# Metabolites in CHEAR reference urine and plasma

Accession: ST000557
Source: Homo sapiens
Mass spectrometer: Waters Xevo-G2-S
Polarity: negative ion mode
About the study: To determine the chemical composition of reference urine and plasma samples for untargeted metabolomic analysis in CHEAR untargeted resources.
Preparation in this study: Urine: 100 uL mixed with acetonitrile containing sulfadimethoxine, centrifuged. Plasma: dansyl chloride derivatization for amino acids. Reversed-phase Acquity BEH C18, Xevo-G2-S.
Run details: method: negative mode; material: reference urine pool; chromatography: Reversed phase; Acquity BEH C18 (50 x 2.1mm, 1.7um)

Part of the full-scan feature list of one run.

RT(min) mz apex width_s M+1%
3.95 341.109 2.2e5 4 13
3.95 387.115 2.1e5 4 16
3.95 377.086 1.2e5 4 13
3.95 559.037 5.9e4 7 16
3.95 537.062 5.9e4 5 15
3.99 191.020 5.6e5 13 7
3.99 111.009 1.6e5 13 6
3.99 453.057 1.5e5 4 15
3.99 355.088 1.0e5 4 -
3.99 173.009 4.8e4 12 8
4.00 259.013 1.0e5 4 -
4.00 357.067 3.6e4 4 -
4.04 171.041 5.7e4 6 -
4.06 480.105 3.4e4 5 19
4.08 251.052 1.0e5 7 10
4.09 317.055 3.8e4 5 -
4.11 453.057 1.8e5 4 13
4.11 355.089 1.4e5 4 14
4.11 442.081 6.8e4 4 -
4.13 286.060 7.2e4 4 11
4.18 565.060 9.6e4 4 -
4.18 467.092 5.8e4 4 -
4.18 441.095 4.7e4 5 -
4.21 134.894 5.9e4 46 -
4.21 357.104 3.9e4 5 -
4.21 455.071 3.8e4 5 -
4.24 388.067 4.1e4 5 -
4.26 416.062 4.2e4 4 -
4.30 253.050 7.7e4 5 9
4.31 423.087 5.4e4 4 -
4.31 325.114 3.8e4 4 -
4.33 439.081 3.8e5 8 15
4.33 214.048 3.9e4 4 -
4.33 341.109 3.5e4 7 -
4.33 377.085 3.4e4 7 -
4.37 626.164 4.3e4 5 23
4.44 239.035 1.4e5 5 9
4.44 124.007 4.0e4 6 -
4.44 455.070 3.6e4 8 15
4.45 441.021 8.0e4 7 16
4.45 343.054 5.5e4 6 16
4.49 98.956 1.1e5 41 -
4.49 355.089 1.0e5 5 15
4.49 453.057 1.0e5 10 15
4.50 96.960 2.0e6 41 -
4.55 626.162 5.2e4 6 -
4.55 700.199 3.6e4 3 -
4.59 397.072 3.3e4 7 -
4.60 415.078 6.2e4 5 16
4.62 549.080 1.8e5 5 22
4.62 451.112 1.1e5 5 23
4.62 601.132 4.8e4 5 21
4.62 647.048 3.4e4 4 -
4.62 236.078 3.3e4 4 -
4.64 435.046 5.1e4 8 15
4.66 194.928 2.3e5 42 -
4.68 227.115 3.8e4 6 12
4.73 383.082 1.1e5 6 13
4.76 585.137 3.3e4 6 -
4.78 642.159 3.4e4 5 -
4.90 173.009 5.9e4 45 -
4.91 191.020 6.7e5 45 7
4.91 111.009 2.2e5 45 6
4.93 642.160 4.5e4 6 23
4.93 239.115 4.4e4 10 12
4.93 195.051 4.4e4 32 8
4.93 873.350 3.9e4 3 -
4.95 168.078 2.6e5 9 9
4.95 673.233 9.7e4 10 29
4.95 771.202 6.7e4 12 33
5.00 601.132 5.4e4 5 20
5.04 435.045 5.0e4 8 14
5.05 432.094 1.2e5 4 16
5.05 334.126 7.2e4 4 16
5.05 560.141 4.9e4 7 23
5.10 154.062 2.0e5 11 8
5.16 673.232 9.8e4 6 28
5.16 771.201 6.6e4 5 34
5.21 484.068 4.2e4 7 18
5.35 632.206 7.0e5 7 26
5.35 730.176 5.0e5 7 -
5.35 732.182 8.1e4 5 28
5.36 731.189 2.2e5 11 -
5.38 251.079 3.6e4 7 12
5.38 367.057 3.6e4 7 -
5.40 260.125 5.1e4 5 14
5.40 578.154 3.7e4 4 -
5.41 384.075 3.9e4 4 -
5.53 239.017 9.0e4 5 10
5.53 120.012 3.4e4 5 -
5.66 804.213 7.5e4 5 31
5.66 333.059 3.9e4 6 -
5.74 593.067 6.0e4 5 18
5.81 405.121 4.2e4 8 15
5.81 632.206 3.6e4 7 26
5.82 250.852 5.8e4 4 -
5.82 307.151 5.7e4 7 14
5.84 154.895 5.3e4 7 -
5.89 196.886 1.7e5 6 5
5.89 152.896 1.5e5 7 4
5.89 342.817 7.5e4 5 8
5.89 248.853 7.2e4 8 -
5.89 190.929 6.5e4 6 -
5.89 146.938 6.2e4 6 5
5.89 348.777 6.0e4 5 -
5.93 763.187 4.9e4 9 -
5.93 558.168 4.1e4 5 -
5.93 665.216 3.3e4 7 27
5.95 310.868 4.5e4 6 -
6.00 272.959 6.8e4 19 31
6.02 278.917 1.0e5 22 30
6.02 158.978 6.2e4 28 16
6.03 164.936 2.2e5 32 15
6.03 262.908 4.6e4 34 -
6.03 330.883 4.5e4 25 31
6.03 244.903 4.3e4 34 15
6.03 114.988 4.2e4 29 -
6.05 162.839 4.5e4 29 4
6.07 160.842 4.7e4 28 -
6.10 632.206 3.6e4 5 29
6.55 485.200 1.2e5 5 20
6.55 583.169 9.8e4 5 23
6.63 196.886 1.2e5 26 5
6.63 152.896 1.0e5 26 4
6.63 348.776 3.5e4 17 -
6.65 248.852 8.4e4 19 -
6.67 346.823 5.5e4 12 -
6.67 194.928 5.0e4 11 -
6.73 332.803 3.9e4 37 -
6.77 226.919 6.6e4 31 4
6.79 180.913 2.0e5 32 2
6.79 174.956 1.0e5 27 4
6.79 310.873 8.3e4 22 -
6.79 304.914 4.5e4 20 -
6.79 260.881 4.5e4 37 -
6.79 362.839 3.7e4 25 -
6.79 326.846 3.4e4 31 -
6.80 316.828 4.2e4 28 -
6.86 278.884 8.3e4 39 3
7.17 330.849 5.5e4 49 -
7.39 625.189 3.3e5 4 22
7.39 723.158 1.4e5 4 25
7.65 194.928 1.0e5 41 -
7.65 346.821 4.3e4 51 -
7.84 191.020 1.2e5 48 -
7.87 111.009 3.5e4 46 -
